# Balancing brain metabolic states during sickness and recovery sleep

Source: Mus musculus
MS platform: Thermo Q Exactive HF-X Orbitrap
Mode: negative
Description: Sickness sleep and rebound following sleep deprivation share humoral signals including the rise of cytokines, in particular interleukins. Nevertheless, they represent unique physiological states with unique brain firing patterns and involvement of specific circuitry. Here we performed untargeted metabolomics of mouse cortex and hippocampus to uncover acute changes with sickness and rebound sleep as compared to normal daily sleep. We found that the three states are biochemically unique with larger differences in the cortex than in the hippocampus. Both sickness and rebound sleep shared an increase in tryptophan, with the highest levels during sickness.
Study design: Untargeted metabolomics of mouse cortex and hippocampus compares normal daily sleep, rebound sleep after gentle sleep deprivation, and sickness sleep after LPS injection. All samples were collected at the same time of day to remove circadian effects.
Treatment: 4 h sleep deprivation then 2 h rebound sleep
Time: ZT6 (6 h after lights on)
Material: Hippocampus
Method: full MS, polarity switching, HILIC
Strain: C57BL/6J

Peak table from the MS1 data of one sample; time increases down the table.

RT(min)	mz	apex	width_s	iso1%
5.17	83.0251	1.9e6	5	-
5.17	109.0406	1.8e6	7	4
5.17	92.0254	9.9e5	16	-
5.17	91.0301	9.6e5	6	-
5.17	82.0410	8.1e5	5	-
5.17	145.0519	6.8e5	8	-
5.17	136.0515	6.0e5	10	-
5.17	163.0625	5.9e5	5	16
5.17	120.0566	5.6e5	9	-
5.17	133.0519	5.3e5	8	-
5.17	110.0359	4.8e5	6	-
5.17	81.0458	4.7e5	5	-
5.17	111.0563	4.6e5	6	-
5.17	147.0451	3.6e5	17	-
5.17	105.0457	3.6e5	9	-
5.17	97.0406	3.6e5	5	-
5.17	138.0672	3.1e5	10	-
5.17	68.0141	3.0e5	5	-
5.20	93.0345	4.2e6	49	-
5.20	138.0196	3.7e6	20	-
5.20	171.1390	1.8e6	218	-
5.20	75.0087	1.3e6	36	-
5.20	158.1266	5.7e5	432	-
5.22	107.0362	2.0e6	7	-
5.22	193.0716	1.3e6	17	7
5.22	173.0955	1.3e6	9	-
5.22	132.0566	1.1e6	10	-
5.22	163.0625	8.7e5	6	11
5.22	121.0519	8.1e5	7	-
5.22	148.0516	6.7e5	7	-
5.22	134.0359	5.4e5	10	-
5.22	131.0362	4.6e5	5	-
5.22	147.0676	4.5e5	5	-
5.22	156.0752	4.5e5	15	-
5.22	157.0520	4.4e5	9	-
5.22	122.0359	4.2e5	11	-
5.22	118.0410	4.2e5	5	-
5.22	150.0672	3.8e5	10	-
5.22	177.0780	3.6e5	6	-
5.22	171.0677	3.4e5	8	-
5.22	186.0785	3.3e5	8	-
5.22	159.0677	3.1e5	9	-
5.22	175.0624	2.9e5	10	-
5.26	174.0406	1.3e6	158	-
5.30	101.0607	4.5e6	22	-
5.30	143.1076	3.5e6	27	-
5.30	146.0458	2.5e6	17	6
5.30	217.0829	1.7e6	27	-
5.30	189.0404	1.4e6	23	7
5.30	115.0400	9.1e5	9	-
5.30	112.9855	8.1e5	18	-
5.33	135.9450	7.9e5	9	-
5.37	129.0920	2.6e6	34	-
5.37	235.0823	1.4e6	31	-
5.39	106.0410	3.5e6	7	-
5.45	101.0243	7.4e5	39	-
5.47	135.9449	7.8e5	123	-
5.50	121.0519	2.2e6	5	-
5.50	145.0519	1.2e6	7	-
5.50	134.0471	1.1e6	9	-
5.50	133.0519	1.1e6	6	-
5.50	171.0677	9.7e5	8	-
5.50	159.0676	9.4e5	5	-
5.50	131.0362	9.4e5	8	-
5.50	147.0675	9.1e5	3	-
5.50	157.0520	8.2e5	8	-
5.50	122.0359	7.7e5	3	-
5.50	177.0781	6.3e5	3	-
5.50	175.0624	6.3e5	8	-
5.50	173.0831	5.8e5	3	-
5.50	150.0672	5.7e5	8	-
5.50	118.0410	5.5e5	6	-
5.50	108.0203	5.4e5	7	-
5.50	130.0409	4.8e5	7	-
5.50	162.0673	4.7e5	5	-
5.50	186.0785	4.6e5	10	-
5.50	160.0628	4.4e5	5	-
5.50	202.0734	4.4e5	10	-
5.50	198.0785	4.2e5	10	-
5.50	146.0723	4.1e5	6	-
5.50	105.0457	4.0e5	7	-
5.50	189.0783	4.0e5	10	-
5.50	172.0628	3.8e5	11	-
5.50	216.0890	3.4e5	8	-
5.50	149.0469	3.3e5	9	-
5.50	66.0097	3.2e5	8	-
5.50	187.0625	3.2e5	5	-
5.50	134.0723	3.2e5	9	-
5.50	148.0628	3.1e5	8	-
5.50	200.0941	3.1e5	10	-
5.50	144.0566	3.1e5	8	-
5.50	225.0894	3.0e5	8	-
5.50	161.0469	3.0e5	5	-
5.52	132.0566	2.6e6	3	7
5.52	109.0406	2.1e6	5	4
5.52	163.0624	1.4e6	3	-
5.52	134.0359	1.2e6	3	-
5.52	148.0516	1.1e6	3	-
5.52	83.0251	1.1e6	8	-
5.52	82.0410	9.4e5	5	-
